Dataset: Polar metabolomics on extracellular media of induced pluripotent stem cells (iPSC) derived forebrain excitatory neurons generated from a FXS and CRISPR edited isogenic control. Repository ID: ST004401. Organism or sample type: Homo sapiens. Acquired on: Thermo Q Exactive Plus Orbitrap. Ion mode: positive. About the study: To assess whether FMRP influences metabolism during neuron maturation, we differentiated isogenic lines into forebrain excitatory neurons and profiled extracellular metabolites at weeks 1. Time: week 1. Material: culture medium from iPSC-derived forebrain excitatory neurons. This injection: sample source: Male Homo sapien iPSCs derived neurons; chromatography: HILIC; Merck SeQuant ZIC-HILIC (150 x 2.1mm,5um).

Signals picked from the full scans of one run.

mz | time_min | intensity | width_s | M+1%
221.003 | 9.74 | 5.9e4 | 19 | -
206.093 | 9.74 | 4.4e4 | 32 | -
192.077 | 9.74 | 4.2e4 | 35 | -
224.114 | 9.74 | 2.2e4 | 12 | -
120.066 | 9.77 | 3.5e5 | 33 | -
148.087 | 9.77 | 1.3e5 | 23 | -
218.125 | 9.77 | 9.1e4 | 15 | -
413.060 | 9.77 | 4.8e4 | 13 | -
112.040 | 9.77 | 4.6e4 | 30 | -
118.093 | 9.77 | 3.9e4 | 19 | -
264.071 | 9.77 | 3.3e4 | 13 | -
152.107 | 9.77 | 3.1e4 | 13 | -
82.066 | 9.77 | 2.6e4 | 13 | -
224.134 | 9.77 | 2.2e4 | 15 | -
92.037 | 9.79 | 2.2e5 | 225 | -
190.097 | 9.79 | 2.1e5 | 22 | -
186.196 | 9.79 | 2.8e4 | 23 | -
124.041 | 9.82 | 1.0e5 | 17 | -
450.101 | 9.82 | 6.5e4 | 33 | -
122.060 | 9.82 | 6.0e4 | 28 | -
188.082 | 9.82 | 4.4e4 | 28 | -
154.050 | 9.82 | 4.2e4 | 61 | -
435.041 | 9.82 | 4.2e4 | 17 | -
162.103 | 9.82 | 3.9e4 | 36 | -
108.081 | 9.82 | 3.4e4 | 10 | -
187.108 | 9.82 | 2.5e4 | 13 | -
197.129 | 9.84 | 3.4e4 | 25 | -
254.979 | 9.84 | 3.3e4 | 9 | -
188.129 | 9.84 | 3.0e4 | 17 | -
206.067 | 9.84 | 2.7e4 | 15 | -
105.104 | 9.89 | 1.6e5 | 7 | -
119.086 | 9.89 | 1.2e5 | 188 | -
178.059 | 9.91 | 4.5e5 | 29 | -
393.297 | 9.91 | 3.4e4 | 12 | -
232.169 | 9.91 | 3.1e4 | 13 | -
244.067 | 9.94 | 3.5e4 | 10 | -
169.142 | 9.94 | 3.3e4 | 13 | -
143.040 | 9.94 | 3.2e4 | 13 | -
150.027 | 9.94 | 3.1e4 | 13 | -
75.100 | 9.96 | 3.7e5 | 67 | -
200.041 | 9.96 | 1.2e5 | 44 | -
104.120 | 9.96 | 8.0e4 | 19 | -
445.164 | 9.96 | 6.4e4 | 13 | -
183.149 | 9.96 | 5.9e4 | 29 | -
219.073 | 9.96 | 4.5e4 | 22 | -
194.137 | 9.96 | 2.9e4 | 13 | -
104.098 | 9.99 | 2.2e5 | 10 | -
104.115 | 9.99 | 1.8e5 | 22 | -
106.114 | 9.99 | 1.7e5 | 19 | -
104.088 | 9.99 | 5.9e4 | 13 | -
155.154 | 9.99 | 5.4e4 | 26 | -
220.040 | 9.99 | 5.0e4 | 20 | -
104.124 | 9.99 | 4.4e4 | 17 | -
218.039 | 9.99 | 4.2e4 | 30 | -
143.154 | 9.99 | 3.6e4 | 25 | -
171.117 | 9.99 | 3.3e4 | 16 | -
104.118 | 10.01 | 2.0e5 | 17 | -
137.984 | 10.01 | 1.2e5 | 58 | -
104.095 | 10.01 | 9.5e4 | 14 | -
118.082 | 10.01 | 9.3e4 | 35 | -
104.126 | 10.01 | 6.7e4 | 16 | -
202.108 | 10.01 | 4.7e4 | 23 | -
134.118 | 10.01 | 4.2e4 | 26 | -
70.066 | 10.03 | 2.5e5 | 9 | -
162.929 | 10.03 | 9.7e4 | 55 | -
197.008 | 10.03 | 9.1e4 | 49 | -
251.989 | 10.03 | 7.2e4 | 22 | -
405.199 | 10.03 | 5.7e4 | 22 | -
81.045 | 10.06 | 2.9e5 | 12 | -
234.918 | 10.06 | 4.6e4 | 49 | -
118.123 | 10.06 | 3.0e4 | 28 | -
221.186 | 10.08 | 1.8e5 | 29 | -
203.956 | 10.08 | 4.4e4 | 57 | -
251.054 | 10.08 | 4.0e4 | 12 | -
178.035 | 10.08 | 4.0e4 | 16 | -
199.015 | 10.08 | 3.7e4 | 77 | -
268.893 | 10.08 | 3.6e4 | 7 | -
93.045 | 10.11 | 1.1e5 | 45 | -
156.981 | 10.11 | 5.8e4 | 70 | -
129.139 | 10.11 | 5.2e4 | 22 | -
120.056 | 10.11 | 4.4e4 | 67 | -
170.129 | 10.11 | 3.2e4 | 39 | -
150.091 | 10.11 | 3.0e4 | 48 | -
257.149 | 10.11 | 2.9e4 | 14 | -
212.986 | 10.11 | 2.5e4 | 20 | -
104.112 | 10.13 | 2.7e5 | 14 | -
104.142 | 10.13 | 1.6e5 | 17 | -
359.153 | 10.13 | 7.4e4 | 12 | -
295.150 | 10.13 | 7.0e4 | 10 | -
217.130 | 10.13 | 5.5e4 | 7 | -
279.093 | 10.13 | 4.2e4 | 22 | -
175.119 | 10.15 | 7.0e4 | 28 | -
548.259 | 10.15 | 5.6e4 | 7 | -
171.959 | 10.15 | 5.6e4 | 46 | -
353.129 | 10.15 | 4.6e4 | 14 | -
105.104 | 10.18 | 2.8e5 | 12 | -
265.139 | 10.18 | 2.6e5 | 14 | -
331.147 | 10.18 | 1.5e5 | 12 | -
236.897 | 10.18 | 5.4e4 | 16 | -
124.112 | 10.18 | 3.4e4 | 109 | -
